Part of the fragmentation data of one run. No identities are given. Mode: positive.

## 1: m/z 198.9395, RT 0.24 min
| MZ | RA |
| ----- | ----- |
| 190.988 | 100 |
| 162.994 | 24 |
| 181.988 | 22 |
| 134.999 | 22 |
| 191.990 | 16 |
| 84.960 | 12 |
| 172.978 | 9 |
| 153.009 | 8 |
| 158.971 | 7 |
| 84.081 | 6 |

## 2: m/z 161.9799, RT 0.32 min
| MZ | RA |
| ----- | ----- |
| 156.975 | 100 |
| 157.975 | 6 |
| 138.964 | 5 |
| 97.028 | 3 |

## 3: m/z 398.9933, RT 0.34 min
| MZ | RA |
| ----- | ----- |
| 198.985 | 100 |
| 240.996 | 60 |
| 259.006 | 28 |
| 180.974 | 18 |
| 301.018 | 18 |
| 216.996 | 15 |
| 180.904 | 14 |
| 199.986 | 7 |
| 136.061 | 4 |
| 319.027 | 3 |

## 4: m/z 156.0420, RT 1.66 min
| MZ | RA |
| ----- | ----- |
| 156.042 | 100 |
| 113.964 | 68 |
| 72.937 | 45 |
| 131.974 | 24 |
| 74.097 | 21 |
| 115.964 | 21 |
| 90.948 | 15 |
| 130.063 | 13 |
| 114.965 | 7 |
| 108.957 | 6 |

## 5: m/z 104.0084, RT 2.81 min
| MZ | RA |
| ----- | ----- |
| 97.008 | 100 |
| 78.997 | 18 |
| 60.987 | 10 |
| 99.003 | 6 |
| 58.066 | 4 |
| 84.960 | 3 |

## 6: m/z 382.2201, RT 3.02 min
| MZ | RA |
| ----- | ----- |
| 382.222 | 100 |
| 280.714 | 8 |
| 198.112 | 6 |
| 103.055 | 6 |
| 93.035 | 6 |
| 165.126 | 6 |
| 91.054 | 5 |

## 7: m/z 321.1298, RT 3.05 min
| MZ | RA |
| ----- | ----- |
| 321.131 | 100 |
| 295.242 | 5 |
| 271.984 | 4 |
| 125.098 | 4 |
| 66.054 | 4 |

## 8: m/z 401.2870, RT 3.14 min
| MZ | RA |
| ----- | ----- |
| 401.287 | 100 |
| 120.028 | 6 |
| 263.813 | 6 |
| 296.778 | 5 |

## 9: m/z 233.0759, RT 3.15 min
| MZ | RA |
| ----- | ----- |
| 233.076 | 100 |
| 215.065 | 20 |
| 223.091 | 14 |
| 159.117 | 10 |
| 76.065 | 8 |
| 84.960 | 8 |
| 109.125 | 7 |
| 181.895 | 7 |
| 53.003 | 5 |
| 53.956 | 5 |

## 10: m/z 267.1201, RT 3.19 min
| MZ | RA |
| ----- | ----- |
| 245.070 | 100 |
| 267.120 | 76 |
| 227.059 | 52 |
| 107.049 | 43 |
| 263.080 | 38 |
| 145.065 | 8 |
| 221.096 | 8 |
| 171.033 | 7 |
| 209.048 | 7 |
| 173.097 | 7 |

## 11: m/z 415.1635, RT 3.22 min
| MZ | RA |
| ----- | ----- |
| 245.070 | 100 |
| 263.080 | 50 |
| 415.163 | 30 |
| 227.059 | 28 |
| 246.073 | 5 |
| 209.048 | 3 |

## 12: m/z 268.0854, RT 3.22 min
| MZ | RA |
| ----- | ----- |
| 245.070 | 100 |
| 227.059 | 49 |
| 263.080 | 42 |
| 107.049 | 15 |
| 209.048 | 7 |
| 171.033 | 6 |
| 189.043 | 6 |
| 145.065 | 6 |
| 221.096 | 5 |
| 246.072 | 5 |

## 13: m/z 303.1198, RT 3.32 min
| MZ | RA |
| ----- | ----- |
| 257.129 | 100 |
| 258.111 | 32 |
| 229.133 | 20 |
| 285.124 | 10 |
| 239.106 | 10 |
| 111.044 | 10 |
| 258.132 | 6 |
| 230.117 | 5 |
| 164.071 | 5 |
| 149.060 | 4 |

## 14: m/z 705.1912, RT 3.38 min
| MZ | RA |
| ----- | ----- |
| 375.081 | 100 |
| 331.091 | 13 |
| 376.083 | 10 |
| 355.075 | 5 |
| 295.097 | 3 |

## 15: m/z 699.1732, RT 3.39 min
| MZ | RA |
| ----- | ----- |
| 387.075 | 100 |
| 369.065 | 92 |
| 343.085 | 47 |
| 325.075 | 35 |
| 388.079 | 12 |
| 370.067 | 11 |
| 249.044 | 8 |
| 299.094 | 6 |
| 267.054 | 4 |
| 231.032 | 4 |

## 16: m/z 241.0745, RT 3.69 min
| MZ | RA |
| ----- | ----- |
| 241.074 | 100 |
| 203.059 | 29 |
| 185.049 | 28 |
| 223.062 | 19 |
| 197.049 | 8 |
| 211.063 | 7 |
| 56.965 | 6 |
| 215.096 | 4 |
| 229.075 | 4 |
| 119.049 | 4 |

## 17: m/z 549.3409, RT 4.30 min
| MZ | RA |
| ----- | ----- |
| 300.183 | 100 |
| 299.175 | 43 |
| 549.340 | 18 |
| 425.267 | 13 |
| 301.188 | 11 |
| 424.261 | 6 |
| 463.262 | 5 |
| 482.877 | 5 |
| 79.883 | 3 |

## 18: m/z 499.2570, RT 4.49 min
| MZ | RA |
| ----- | ----- |
| 287.116 | 100 |
| 305.127 | 94 |
| 269.106 | 38 |
| 499.257 | 24 |
| 288.120 | 6 |
| 306.131 | 5 |
| 251.095 | 5 |
| 239.096 | 5 |
| 213.080 | 4 |

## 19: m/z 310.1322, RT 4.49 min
| MZ | RA |
| ----- | ----- |
| 287.116 | 100 |
| 305.127 | 81 |
| 269.106 | 47 |
| 213.080 | 10 |
| 251.095 | 10 |
| 239.095 | 9 |
| 288.119 | 7 |
| 231.090 | 6 |
| 81.070 | 5 |
| 257.107 | 5 |

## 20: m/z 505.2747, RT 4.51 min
| MZ | RA |
| ----- | ----- |
| 275.123 | 100 |
| 291.139 | 9 |
| 276.126 | 6 |
| 253.141 | 6 |
| 231.160 | 5 |
| 148.133 | 4 |

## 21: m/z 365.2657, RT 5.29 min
| MZ | RA |
| ----- | ----- |
| 365.267 | 100 |
| 80.908 | 6 |
| 60.067 | 6 |

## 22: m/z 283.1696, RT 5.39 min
| MZ | RA |
| ----- | ----- |
| 283.170 | 100 |
| 269.106 | 39 |
| 213.080 | 16 |
| 251.095 | 11 |
| 218.254 | 9 |
| 183.165 | 8 |
| 111.080 | 7 |

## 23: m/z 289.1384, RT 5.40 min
| MZ | RA |
| ----- | ----- |
| 289.138 | 100 |
| 90.977 | 88 |
| 220.934 | 18 |
| 267.325 | 6 |
| 69.070 | 5 |
| 210.807 | 5 |

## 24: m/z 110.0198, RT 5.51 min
| MZ | RA |
| ----- | ----- |
| 87.004 | 100 |
| 77.999 | 11 |
| 96.009 | 10 |
| 67.055 | 5 |
| 72.938 | 4 |
| 81.070 | 4 |
| 88.004 | 3 |

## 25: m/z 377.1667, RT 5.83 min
| MZ | RA |
| ----- | ----- |
| 377.166 | 100 |
| 299.189 | 80 |
| 295.195 | 40 |
| 56.965 | 34 |
| 170.964 | 29 |
| 317.201 | 25 |
| 188.974 | 23 |
| 313.206 | 20 |
| 281.179 | 19 |
| 359.155 | 14 |

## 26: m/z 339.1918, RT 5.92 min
| MZ | RA |
| ----- | ----- |
| 339.189 | 100 |
| 209.078 | 11 |
| 62.982 | 10 |
| 95.086 | 7 |
| 75.907 | 6 |
| 104.135 | 6 |
| 104.959 | 6 |

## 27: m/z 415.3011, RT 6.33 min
| MZ | RA |
| ----- | ----- |
| 415.303 | 100 |
| 115.037 | 28 |
| 119.085 | 19 |
| 354.160 | 6 |
| 233.253 | 6 |
| 327.223 | 5 |
| 334.305 | 5 |
| 64.978 | 5 |
| 78.028 | 5 |

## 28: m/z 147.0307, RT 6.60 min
| MZ | RA |
| ----- | ----- |
| 124.015 | 100 |
| 123.964 | 13 |
| 142.026 | 10 |
| 122.019 | 6 |
| 97.008 | 4 |

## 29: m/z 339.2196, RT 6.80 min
| MZ | RA |
| ----- | ----- |
| 339.220 | 100 |
| 321.213 | 38 |
| 123.042 | 8 |
| 209.079 | 7 |
| 159.162 | 7 |

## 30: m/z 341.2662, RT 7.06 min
| MZ | RA |
| ----- | ----- |
| 341.266 | 100 |
| 180.782 | 7 |
| 59.968 | 6 |
| 61.931 | 6 |

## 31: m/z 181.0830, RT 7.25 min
| MZ | RA |
| ----- | ----- |
| 116.972 | 100 |
| 139.988 | 30 |
| 56.965 | 11 |
| 181.084 | 7 |
| 98.961 | 7 |
| 123.042 | 5 |
| 123.080 | 5 |
| 139.076 | 5 |
| 140.069 | 4 |
| 108.134 | 4 |

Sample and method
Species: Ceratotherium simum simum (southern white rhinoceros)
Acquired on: Q Exactive
Sex: female
Extract: methanol-water (1:1)
Material: feces
Method: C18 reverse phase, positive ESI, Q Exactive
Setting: zoo
Latitude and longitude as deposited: 32.88 N, 117.23 W
Health: healthy
Dataset: SD Zoo - Rhino fecal samples 2019
Accession: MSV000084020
